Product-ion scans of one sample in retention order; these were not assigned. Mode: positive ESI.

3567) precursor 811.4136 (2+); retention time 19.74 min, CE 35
666.499; 9 | 679.786; 16 | 680.391; 35 | 681.032; 10 | 722.752; 13 | 736.669; 100 | 737.533; 23 | 788.219; 17
1164.504; 12 | 1165.567; 15

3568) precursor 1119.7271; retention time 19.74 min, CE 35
571.670; 67 | 750.667; 61 | 849.492; 18 | 925.277; 62 | 956.441; 25 | 957.480; 80 | 998.840; 75 | 1011.809; 52
1101.406; 35 | 1102.182; 100

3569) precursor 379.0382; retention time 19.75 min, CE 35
309.927; 32 | 310.945; 100

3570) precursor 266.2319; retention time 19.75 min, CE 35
166.059; 18 | 167.084; 7 | 174.112; 10 | 202.074; 60 | 223.126; 6 | 237.947; 100 | 248.117; 5 | 249.086; 12
250.088; 12 | 251.095; 27

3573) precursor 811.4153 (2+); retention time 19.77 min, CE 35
666.191; 13 | 679.858; 23 | 680.507; 43 | 722.724; 12 | 736.651; 100 | 737.452; 23 | 787.931; 9 | 788.584; 15
1164.487; 11 | 1165.573; 15

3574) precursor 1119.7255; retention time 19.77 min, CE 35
458.996; 61 | 654.972; 57 | 658.101; 45 | 667.000; 54 | 751.002; 42 | 800.650; 21 | 828.340; 48 | 919.614; 49
957.096; 15 | 977.655; 100

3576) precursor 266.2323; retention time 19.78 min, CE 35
166.011; 8 | 167.032; 10 | 201.937; 52 | 225.026; 8 | 230.090; 7 | 238.024; 100 | 248.040; 9 | 249.077; 11
250.097; 8 | 250.937; 29

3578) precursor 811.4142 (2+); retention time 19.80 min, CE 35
666.121; 14 | 680.278; 71 | 722.780; 12 | 736.693; 100 | 737.358; 35 | 788.430; 25 | 793.995; 8 | 1164.546; 10
1165.541; 18 | 1222.516; 10

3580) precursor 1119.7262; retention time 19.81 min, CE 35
920.550; 33 | 939.318; 78 | 962.621; 28 | 990.528; 100 | 1008.796; 46 | 1101.878; 46

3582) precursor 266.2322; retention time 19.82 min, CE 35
166.011; 19 | 167.093; 8 | 174.145; 7 | 202.007; 82 | 203.011; 7 | 237.290; 9 | 238.015; 100 | 248.153; 11
249.104; 12 | 251.042; 26

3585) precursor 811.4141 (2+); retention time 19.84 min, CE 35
666.159; 16 | 679.786; 18 | 680.450; 44 | 723.154; 8 | 736.696; 100 | 737.448; 29 | 787.923; 9 | 788.615; 16
1164.530; 12 | 1165.587; 16

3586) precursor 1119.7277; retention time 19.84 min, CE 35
485.380; 39 | 619.003; 80 | 779.566; 51 | 1037.963; 100

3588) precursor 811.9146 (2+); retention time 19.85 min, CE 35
666.487; 13 | 680.294; 30 | 681.036; 17 | 723.547; 8 | 737.017; 100 | 738.105; 15 | 788.361; 7 | 789.087; 13
1165.547; 11 | 1166.583; 9

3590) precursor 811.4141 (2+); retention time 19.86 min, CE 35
666.111; 13 | 679.820; 24 | 680.568; 44 | 722.692; 17 | 736.617; 100 | 737.475; 23 | 787.781; 9 | 788.641; 15
1164.504; 16 | 1165.554; 13

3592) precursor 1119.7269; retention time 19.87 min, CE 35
664.312; 46 | 841.008; 19 | 908.991; 14 | 932.741; 61 | 941.638; 24 | 956.959; 36 | 986.988; 14 | 1047.730; 41
1083.872; 39 | 1090.306; 100

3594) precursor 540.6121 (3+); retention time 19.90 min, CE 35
327.653; 60 | 378.352; 43 | 393.187; 66 | 409.487; 50 | 411.352; 85 | 414.571; 57 | 444.582; 43 | 477.162; 45
484.016; 100 | 1009.653; 48

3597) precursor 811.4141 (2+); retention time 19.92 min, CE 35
666.179; 17 | 680.112; 60 | 681.025; 16 | 722.737; 13 | 736.684; 100 | 737.550; 26 | 788.224; 25 | 1164.514; 14
1165.591; 16 | 1222.593; 9

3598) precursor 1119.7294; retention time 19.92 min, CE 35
610.125; 11 | 777.266; 32 | 811.321; 30 | 828.481; 20 | 1010.264; 13 | 1078.154; 44 | 1088.389; 81 | 1089.233; 100
1101.172; 15

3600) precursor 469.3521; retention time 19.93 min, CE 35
228.107; 41 | 307.006; 27 | 343.233; 53 | 355.953; 32 | 387.888; 30 | 394.127; 22 | 413.173; 24 | 427.362; 25
451.202; 100 | 452.189; 44

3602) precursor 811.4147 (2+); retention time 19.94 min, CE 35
666.111; 13 | 679.853; 30 | 680.504; 47 | 722.628; 16 | 736.364; 58 | 737.142; 100 | 787.864; 11 | 788.602; 19
1164.505; 18 | 1165.569; 14

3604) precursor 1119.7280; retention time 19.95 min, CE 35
933.214; 57 | 946.641; 85 | 997.944; 38 | 1011.035; 100 | 1071.347; 56 | 1101.172; 51

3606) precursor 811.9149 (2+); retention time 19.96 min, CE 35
666.130; 12 | 680.226; 48 | 680.986; 37 | 722.898; 16 | 736.729; 100 | 737.485; 84 | 788.241; 15 | 789.018; 22
1165.521; 24 | 1166.539; 14

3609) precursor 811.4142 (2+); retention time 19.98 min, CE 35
666.208; 18 | 679.815; 25 | 680.575; 54 | 722.739; 13 | 736.360; 43 | 736.996; 100 | 788.165; 28 | 794.084; 9
1164.553; 16 | 1165.594; 17

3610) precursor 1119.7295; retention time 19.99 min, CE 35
937.134; 8 | 956.533; 19 | 990.447; 16 | 991.229; 48 | 1036.939; 100 | 1055.125; 39 | 1087.505; 21

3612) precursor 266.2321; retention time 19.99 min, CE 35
166.109; 15 | 167.091; 6 | 174.171; 7 | 202.058; 50 | 223.118; 5 | 238.007; 100 | 238.922; 5 | 249.109; 17
250.190; 10 | 251.087; 24

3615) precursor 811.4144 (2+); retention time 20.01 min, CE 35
666.163; 16 | 680.056; 66 | 680.892; 17 | 722.684; 22 | 736.280; 72 | 737.020; 100 | 788.117; 20 | 793.165; 12
1164.553; 23 | 1165.580; 15

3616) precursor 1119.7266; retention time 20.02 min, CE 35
913.353; 98 | 940.738; 100 | 957.538; 37 | 962.646; 84 | 1018.367; 35 | 1061.432; 67 | 1084.471; 37 | 1086.938; 54

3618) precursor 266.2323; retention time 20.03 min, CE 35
166.005; 11 | 167.144; 6 | 174.107; 7 | 194.974; 6 | 201.989; 54 | 222.776; 6 | 238.011; 100 | 249.282; 8
250.220; 9 | 251.125; 29

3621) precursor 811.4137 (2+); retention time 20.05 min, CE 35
666.028; 11 | 679.777; 27 | 680.482; 30 | 722.641; 11 | 736.598; 100 | 737.431; 17 | 788.114; 18 | 793.131; 10
1164.614; 16 | 1165.582; 11

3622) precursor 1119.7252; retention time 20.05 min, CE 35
774.051; 43 | 824.817; 22 | 848.410; 32 | 910.490; 16 | 954.734; 13 | 987.143; 13 | 1028.761; 43 | 1038.113; 100
1086.863; 19 | 1101.679; 22

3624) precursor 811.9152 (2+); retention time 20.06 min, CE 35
666.147; 10 | 680.252; 47 | 681.041; 22 | 722.790; 13 | 736.804; 100 | 737.534; 45 | 788.276; 15 | 789.001; 15
793.707; 10 | 1165.541; 19

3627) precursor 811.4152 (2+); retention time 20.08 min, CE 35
666.131; 12 | 680.068; 45 | 680.845; 11 | 723.183; 9 | 736.617; 100 | 737.481; 24 | 788.147; 17 | 1065.471; 7
1164.600; 11 | 1165.572; 12

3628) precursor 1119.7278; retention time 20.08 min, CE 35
672.441; 29 | 811.634; 65 | 836.894; 71 | 864.821; 52 | 882.153; 21 | 972.393; 100 | 1039.424; 49 | 1044.483; 35
1055.650; 22 | 1077.808; 59

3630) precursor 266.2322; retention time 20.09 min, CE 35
166.133; 10 | 174.006; 5 | 175.064; 6 | 201.984; 67 | 222.961; 5 | 230.063; 6 | 237.997; 100 | 249.259; 5
250.301; 18 | 251.092; 33

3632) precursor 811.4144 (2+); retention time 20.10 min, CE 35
666.176; 14 | 680.104; 52 | 680.975; 9 | 722.703; 11 | 736.608; 100 | 737.418; 18 | 788.094; 17 | 793.564; 9
1164.554; 16 | 1165.581; 14

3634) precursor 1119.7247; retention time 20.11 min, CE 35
601.990; 23 | 744.271; 12 | 766.301; 100 | 889.497; 25 | 956.800; 83

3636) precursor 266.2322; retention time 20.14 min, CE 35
166.009; 8 | 167.176; 6 | 174.019; 9 | 201.967; 55 | 220.875; 6 | 237.981; 100 | 248.177; 6 | 249.240; 22
250.073; 10 | 251.046; 24

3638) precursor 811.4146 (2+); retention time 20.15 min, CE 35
666.144; 12 | 680.248; 57 | 722.611; 13 | 736.635; 100 | 737.481; 21 | 788.176; 17 | 793.679; 8 | 1065.420; 6
1164.518; 16 | 1165.545; 12

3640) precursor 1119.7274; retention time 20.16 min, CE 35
577.480; 47 | 610.369; 91 | 913.020; 16 | 957.484; 57 | 992.641; 55 | 1004.390; 77 | 1082.840; 100 | 1092.312; 21

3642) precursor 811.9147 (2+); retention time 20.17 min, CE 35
666.279; 13 | 680.186; 49 | 680.999; 47 | 723.389; 15 | 736.756; 98 | 737.512; 100 | 789.089; 25 | 802.258; 13
1165.501; 23 | 1166.558; 17

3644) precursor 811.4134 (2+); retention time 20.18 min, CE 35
666.031; 12 | 680.084; 47 | 722.646; 12 | 736.581; 100 | 737.401; 15 | 787.861; 9 | 788.592; 9 | 1065.474; 7
1164.512; 16 | 1165.536; 9

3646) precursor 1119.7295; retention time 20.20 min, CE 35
611.441; 9 | 671.011; 27 | 794.278; 53 | 796.327; 65 | 833.060; 77 | 986.415; 17 | 1003.652; 55 | 1060.225; 100

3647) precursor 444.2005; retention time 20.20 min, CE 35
367.209; 9 | 385.085; 100

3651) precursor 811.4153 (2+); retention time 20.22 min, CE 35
666.169; 10 | 680.124; 49 | 680.977; 10 | 723.059; 12 | 736.626; 100 | 737.427; 15 | 788.124; 17 | 1065.469; 8
1164.517; 14 | 1165.553; 14

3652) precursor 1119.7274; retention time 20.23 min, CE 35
498.441; 28 | 606.763; 16 | 665.730; 25 | 684.077; 30 | 791.284; 32 | 1026.552; 40 | 1067.584; 9 | 1099.108; 21
1101.084; 100

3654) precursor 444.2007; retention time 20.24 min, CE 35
367.129; 10 | 385.135; 100

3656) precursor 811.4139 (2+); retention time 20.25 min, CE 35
666.241; 9 | 680.245; 40 | 680.919; 10 | 722.846; 12 | 736.902; 100 | 788.266; 11 | 1164.568; 9 | 1165.503; 14
1166.523; 6 | 1222.566; 6

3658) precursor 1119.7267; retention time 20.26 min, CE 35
615.362; 80 | 679.908; 75 | 903.031; 24 | 905.510; 21 | 915.567; 100 | 938.200; 82 | 969.382; 96 | 1086.971; 47
1091.748; 29

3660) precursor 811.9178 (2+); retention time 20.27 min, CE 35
666.298; 9 | 680.218; 38 | 680.973; 27 | 722.872; 9 | 736.767; 100 | 737.535; 58 | 788.265; 15 | 788.991; 14
1164.618; 9 | 1165.588; 16

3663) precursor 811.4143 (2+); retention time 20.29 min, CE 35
666.108; 13 | 680.118; 50 | 680.993; 12 | 722.658; 12 | 736.640; 100 | 737.473; 23 | 788.167; 24 | 801.896; 8
1164.557; 12 | 1165.511; 14

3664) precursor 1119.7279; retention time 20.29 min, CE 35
531.584; 12 | 649.227; 11 | 779.466; 10 | 1039.048; 27 | 1052.096; 15 | 1069.855; 49 | 1075.333; 25 | 1101.487; 100

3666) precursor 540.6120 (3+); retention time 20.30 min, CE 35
236.973; 25 | 365.952; 30 | 476.280; 62 | 486.008; 33 | 491.397; 100 | 522.357; 25 | 533.373; 32 | 686.148; 29
736.411; 59 | 840.781; 28

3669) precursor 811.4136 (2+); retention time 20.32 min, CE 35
666.174; 10 | 680.210; 48 | 680.906; 13 | 722.819; 14 | 736.286; 18 | 736.981; 100 | 788.524; 12 | 1066.421; 7
1164.708; 10 | 1165.605; 14

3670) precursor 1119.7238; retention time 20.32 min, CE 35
818.666; 84 | 828.293; 63 | 833.552; 16 | 903.852; 14 | 1021.625; 17 | 1086.938; 100 | 1101.278; 19

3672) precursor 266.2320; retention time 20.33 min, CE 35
147.175; 4 | 165.919; 11 | 167.176; 8 | 173.950; 7 | 202.039; 52 | 237.952; 100 | 248.165; 7 | 249.066; 25
250.023; 8 | 251.021; 41

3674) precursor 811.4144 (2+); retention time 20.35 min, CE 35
666.104; 13 | 680.220; 54 | 722.640; 14 | 736.611; 100 | 737.449; 20 | 788.148; 21 | 793.169; 7 | 1065.513; 8
1164.529; 17 | 1165.563; 11

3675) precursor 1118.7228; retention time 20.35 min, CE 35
522.264; 100 | 946.818; 76 | 948.817; 63 | 1083.687; 53 | 1091.276; 28

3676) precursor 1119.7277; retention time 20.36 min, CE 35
649.500; 34 | 654.489; 15 | 737.592; 73 | 1055.221; 27 | 1089.579; 100

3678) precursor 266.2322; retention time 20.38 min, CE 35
166.050; 7 | 167.091; 4 | 174.128; 7 | 202.079; 42 | 237.909; 100 | 248.076; 6 | 249.030; 30 | 250.203; 7
251.092; 26

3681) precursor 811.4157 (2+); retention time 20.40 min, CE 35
666.184; 11 | 680.126; 52 | 680.914; 14 | 722.765; 12 | 736.262; 40 | 736.986; 100 | 788.254; 23 | 793.592; 16
1164.507; 16 | 1165.586; 20

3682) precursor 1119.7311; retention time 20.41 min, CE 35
514.348; 64 | 652.602; 63 | 667.319; 100 | 720.508; 34 | 799.400; 18 | 968.370; 48 | 969.759; 60 | 1053.092; 30
1070.443; 58

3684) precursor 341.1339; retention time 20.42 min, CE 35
122.085; 8 | 162.162; 30 | 252.219; 24 | 295.237; 9 | 300.087; 6 | 309.069; 9 | 322.235; 7 | 323.358; 100
324.121; 35 | 325.058; 16

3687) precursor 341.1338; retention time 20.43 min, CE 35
162.086; 51 | 251.019; 27 | 252.035; 86 | 298.329; 19 | 299.049; 24 | 306.137; 19 | 322.180; 31 | 323.181; 100
323.895; 95 | 325.216; 42

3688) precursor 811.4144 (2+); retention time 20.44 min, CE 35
666.178; 10 | 680.104; 43 | 722.708; 11 | 736.630; 100 | 737.451; 22 | 787.875; 8 | 788.584; 11 | 793.165; 7
1164.562; 15 | 1165.569; 11

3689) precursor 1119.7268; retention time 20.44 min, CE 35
805.791; 15 | 845.906; 64 | 923.706; 100 | 968.347; 9 | 1045.025; 28 | 1053.661; 69 | 1073.902; 67 | 1091.762; 18
1101.495; 33

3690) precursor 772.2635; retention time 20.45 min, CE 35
387.149; 29 | 412.446; 22 | 451.066; 12 | 498.893; 22 | 506.771; 23 | 706.690; 11 | 712.727; 23 | 728.695; 63
735.935; 16 | 754.768; 100

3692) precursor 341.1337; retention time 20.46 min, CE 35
162.179; 49 | 252.148; 16 | 297.345; 13 | 298.252; 9 | 305.169; 6 | 306.160; 8 | 313.284; 7 | 323.190; 100
323.984; 79 | 325.195; 11

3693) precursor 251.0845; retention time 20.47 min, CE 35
130.076; 100 | 175.106; 13 | 195.137; 6 | 205.113; 16 | 233.110; 30 | 235.007; 23

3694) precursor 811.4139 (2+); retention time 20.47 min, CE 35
666.200; 16 | 680.193; 54 | 681.030; 12 | 722.721; 12 | 736.466; 48 | 737.121; 100 | 788.503; 22 | 793.997; 10
1164.526; 12 | 1165.532; 16

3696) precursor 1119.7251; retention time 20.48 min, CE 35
665.938; 100 | 800.384; 39 | 895.113; 18 | 928.263; 15 | 998.157; 13 | 1070.808; 16 | 1077.671; 46 | 1101.136; 13

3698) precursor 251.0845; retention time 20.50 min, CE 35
130.076; 100

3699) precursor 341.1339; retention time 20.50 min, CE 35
162.102; 46 | 281.848; 17 | 284.132; 16 | 285.146; 13 | 294.973; 17 | 309.237; 13 | 322.394; 23 | 323.204; 100
323.937; 79 | 324.772; 21

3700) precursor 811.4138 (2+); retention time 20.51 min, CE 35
666.051; 13 | 679.789; 23 | 680.502; 39 | 722.707; 15 | 736.618; 100 | 737.480; 18 | 788.579; 15 | 1065.531; 9
1164.550; 17 | 1165.541; 14

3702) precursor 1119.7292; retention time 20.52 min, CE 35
641.298; 43 | 767.232; 40 | 781.489; 43 | 795.696; 43 | 939.932; 46 | 1080.778; 100

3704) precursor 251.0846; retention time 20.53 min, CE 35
130.154; 100 | 233.098; 4

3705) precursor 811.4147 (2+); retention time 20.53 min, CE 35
666.122; 12 | 679.778; 18 | 680.480; 37 | 722.600; 10 | 736.625; 100 | 737.471; 21 | 788.158; 16 | 788.968; 7
1164.516; 16 | 1165.527; 13

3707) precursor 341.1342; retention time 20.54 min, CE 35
147.119; 12 | 162.144; 30 | 212.257; 19 | 260.061; 25 | 295.164; 21 | 300.221; 12 | 316.981; 14 | 323.240; 100
324.287; 19 | 325.103; 36

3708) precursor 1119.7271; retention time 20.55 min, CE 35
761.459; 34 | 806.296; 52 | 810.061; 18 | 980.657; 16 | 1003.067; 16 | 1052.968; 100 | 1058.449; 25 | 1091.480; 53
1101.305; 46

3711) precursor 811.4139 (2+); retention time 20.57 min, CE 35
666.119; 16 | 680.169; 73 | 681.015; 18 | 723.044; 19 | 736.491; 67 | 737.199; 100 | 788.314; 25 | 794.042; 14
1164.500; 16 | 1165.539; 23

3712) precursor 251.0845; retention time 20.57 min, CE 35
86.106; 70 | 117.092; 13 | 130.128; 45 | 195.209; 26 | 205.121; 26 | 206.944; 32 | 209.910; 11 | 223.076; 19
233.072; 60 | 234.941; 100

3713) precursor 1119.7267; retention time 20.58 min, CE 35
877.581; 42 | 937.302; 100 | 1077.416; 44

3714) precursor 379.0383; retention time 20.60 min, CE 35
310.127; 40 | 311.026; 100

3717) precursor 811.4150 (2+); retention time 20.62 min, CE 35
666.198; 14 | 679.861; 14 | 680.576; 43 | 722.754; 14 | 736.703; 100 | 737.460; 19 | 788.239; 15 | 788.949; 8
1164.480; 10 | 1165.533; 18

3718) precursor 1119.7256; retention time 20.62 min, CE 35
408.311; 15 | 445.296; 65 | 779.172; 100 | 1008.709; 37

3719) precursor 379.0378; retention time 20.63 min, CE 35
309.987; 30 | 310.973; 100

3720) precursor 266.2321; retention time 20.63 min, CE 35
166.054; 10 | 167.072; 5 | 173.979; 8 | 202.060; 64 | 222.975; 5 | 238.026; 100 | 248.191; 13 | 249.148; 28
251.019; 32

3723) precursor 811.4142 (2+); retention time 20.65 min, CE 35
666.462; 11 | 680.125; 61 | 680.921; 11 | 722.661; 14 | 736.360; 58 | 737.022; 100 | 787.770; 10 | 788.461; 12
1164.557; 17 | 1165.557; 18

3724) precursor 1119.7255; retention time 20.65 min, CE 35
602.110; 13 | 940.469; 91 | 1005.042; 32 | 1021.636; 46 | 1039.686; 87 | 1049.568; 100 | 1090.880; 34

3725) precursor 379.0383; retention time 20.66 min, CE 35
309.972; 31 | 310.943; 100

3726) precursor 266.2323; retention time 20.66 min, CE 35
166.035; 5 | 167.080; 8 | 174.203; 11 | 201.961; 58 | 203.077; 7 | 237.962; 100 | 248.122; 30 | 249.056; 6
250.316; 10 | 251.099; 33

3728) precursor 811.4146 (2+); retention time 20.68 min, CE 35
666.095; 13 | 680.133; 46 | 680.995; 10 | 722.695; 12 | 736.620; 100 | 737.482; 19 | 788.131; 15 | 793.576; 8
1164.549; 13 | 1165.629; 11

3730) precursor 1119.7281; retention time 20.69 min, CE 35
750.695; 5 | 809.999; 23 | 939.711; 23 | 968.543; 13 | 979.656; 11 | 1000.534; 8 | 1042.449; 47 | 1074.578; 40
1083.564; 15 | 1101.153; 100

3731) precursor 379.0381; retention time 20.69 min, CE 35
310.020; 37 | 311.041; 100

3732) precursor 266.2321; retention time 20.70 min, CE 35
166.057; 16 | 167.111; 13 | 174.075; 7 | 202.081; 59 | 204.216; 7 | 237.962; 100 | 248.080; 27 | 249.094; 6
249.911; 5 | 251.002; 37

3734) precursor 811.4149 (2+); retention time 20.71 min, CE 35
666.198; 14 | 679.789; 24 | 680.542; 51 | 722.663; 16 | 736.342; 51 | 737.050; 100 | 788.266; 22 | 1065.552; 9
1164.557; 17 | 1165.535; 15

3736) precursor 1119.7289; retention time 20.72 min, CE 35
506.107; 14 | 602.427; 47 | 811.109; 100 | 821.792; 23 | 1044.505; 53 | 1048.783; 19 | 1101.512; 67

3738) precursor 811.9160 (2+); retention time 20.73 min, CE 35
666.304; 11 | 680.252; 47 | 681.020; 21 | 722.982; 16 | 736.784; 100 | 737.423; 38 | 788.531; 28 | 793.691; 11
802.136; 11 | 1165.567; 21

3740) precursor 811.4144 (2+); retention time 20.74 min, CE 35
666.180; 10 | 679.802; 15 | 680.457; 46 | 722.727; 14 | 736.688; 100 | 737.474; 25 | 788.311; 16 | 793.721; 8
1164.606; 12 | 1165.612; 15

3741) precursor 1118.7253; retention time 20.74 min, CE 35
894.293; 100

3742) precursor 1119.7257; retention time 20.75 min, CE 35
597.193; 9 | 648.152; 5 | 671.131; 4 | 721.114; 5 | 785.436; 22 | 836.591; 5 | 914.088; 8 | 968.322; 10
1091.505; 15 | 1101.990; 100

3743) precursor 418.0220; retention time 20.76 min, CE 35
288.949; 14 | 339.043; 100

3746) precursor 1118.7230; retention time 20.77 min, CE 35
610.429; 100 | 612.252; 91 | 757.019; 13 | 894.136; 44 | 938.943; 49

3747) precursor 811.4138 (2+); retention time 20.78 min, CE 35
666.071; 12 | 679.727; 23 | 680.481; 29 | 722.606; 12 | 736.597; 100 | 737.425; 18 | 787.931; 13 | 788.662; 13
1164.531; 15 | 1165.561; 12

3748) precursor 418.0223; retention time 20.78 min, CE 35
288.933; 13 | 339.039; 100

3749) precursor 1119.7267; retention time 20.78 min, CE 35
426.505; 82 | 556.785; 87 | 609.165; 73 | 641.913; 18 | 733.269; 41 | 864.214; 100 | 895.352; 100 | 1017.923; 87
1034.982; 32

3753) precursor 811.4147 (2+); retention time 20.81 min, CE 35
666.478; 13 | 680.213; 55 | 681.051; 9 | 722.785; 15 | 736.705; 100 | 737.500; 34 | 788.287; 19 | 1164.601; 9
1165.552; 13 | 1222.495; 8

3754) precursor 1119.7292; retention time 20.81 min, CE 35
596.190; 100 | 683.290; 13 | 786.436; 54 | 810.461; 66 | 944.239; 61 | 1007.753; 44 | 1060.322; 51 | 1092.313; 93

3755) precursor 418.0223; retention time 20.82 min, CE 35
288.996; 13 | 339.068; 100

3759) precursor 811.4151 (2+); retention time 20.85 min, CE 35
666.081; 11 | 680.084; 48 | 681.064; 7 | 722.589; 11 | 736.573; 100 | 737.467; 14 | 788.085; 18 | 793.230; 7
1164.542; 16 | 1165.543; 11

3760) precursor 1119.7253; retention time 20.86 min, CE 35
315.216; 14 | 732.408; 43 | 937.050; 53 | 970.595; 48 | 1087.464; 59 | 1092.032; 100 | 1100.947; 99

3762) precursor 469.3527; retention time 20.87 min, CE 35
366.660; 24 | 387.667; 31 | 421.332; 100 | 425.108; 21 | 447.096; 22 | 451.079; 74 | 451.783; 31 | 452.771; 45
454.284; 23 | 460.348; 22

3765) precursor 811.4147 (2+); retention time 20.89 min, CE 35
666.147; 13 | 679.837; 25 | 680.475; 34 | 722.714; 13 | 736.614; 100 | 737.461; 20 | 788.653; 13 | 793.184; 8
1164.547; 15 | 1165.547; 11

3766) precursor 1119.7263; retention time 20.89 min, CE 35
636.385; 60 | 826.677; 98 | 901.885; 99 | 911.232; 51 | 916.636; 83 | 957.563; 100 | 969.332; 44 | 1025.591; 62
1029.583; 94 | 1033.187; 25

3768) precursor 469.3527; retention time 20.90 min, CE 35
303.989; 37 | 321.223; 66 | 322.236; 73 | 361.215; 36 | 388.337; 56 | 394.250; 41 | 411.954; 49 | 423.057; 45
451.110; 100 | 455.037; 91

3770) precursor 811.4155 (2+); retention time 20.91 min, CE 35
666.135; 11 | 680.171; 49 | 681.072; 8 | 722.685; 14 | 736.673; 100 | 737.401; 23 | 788.245; 23 | 1065.478; 7
1164.596; 14 | 1165.633; 12

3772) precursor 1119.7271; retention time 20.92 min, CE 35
540.268; 39 | 672.190; 44 | 892.956; 46 | 972.590; 100 | 1036.180; 48 | 1039.187; 64 | 1090.430; 33 | 1092.753; 53
1093.865; 61 | 1111.362; 49

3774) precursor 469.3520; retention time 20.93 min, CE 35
304.050; 23 | 322.127; 27 | 326.914; 23 | 387.760; 57 | 394.137; 20 | 408.841; 10 | 423.015; 15 | 451.258; 100
455.948; 12 | 459.953; 16

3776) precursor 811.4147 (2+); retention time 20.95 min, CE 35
666.063; 21 | 679.776; 28 | 680.496; 61 | 722.594; 20 | 736.360; 77 | 736.966; 100 | 788.089; 23 | 1164.498; 23
1165.576; 19 | 1221.558; 11

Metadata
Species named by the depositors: Brassica oleracea var. capitata
MS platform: LTQ-FT (Thermo Fisher Scientific)
Sample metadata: tissue: leaf; organism: Brassica oleracea var. capitata; cultivar: Kanroku
Data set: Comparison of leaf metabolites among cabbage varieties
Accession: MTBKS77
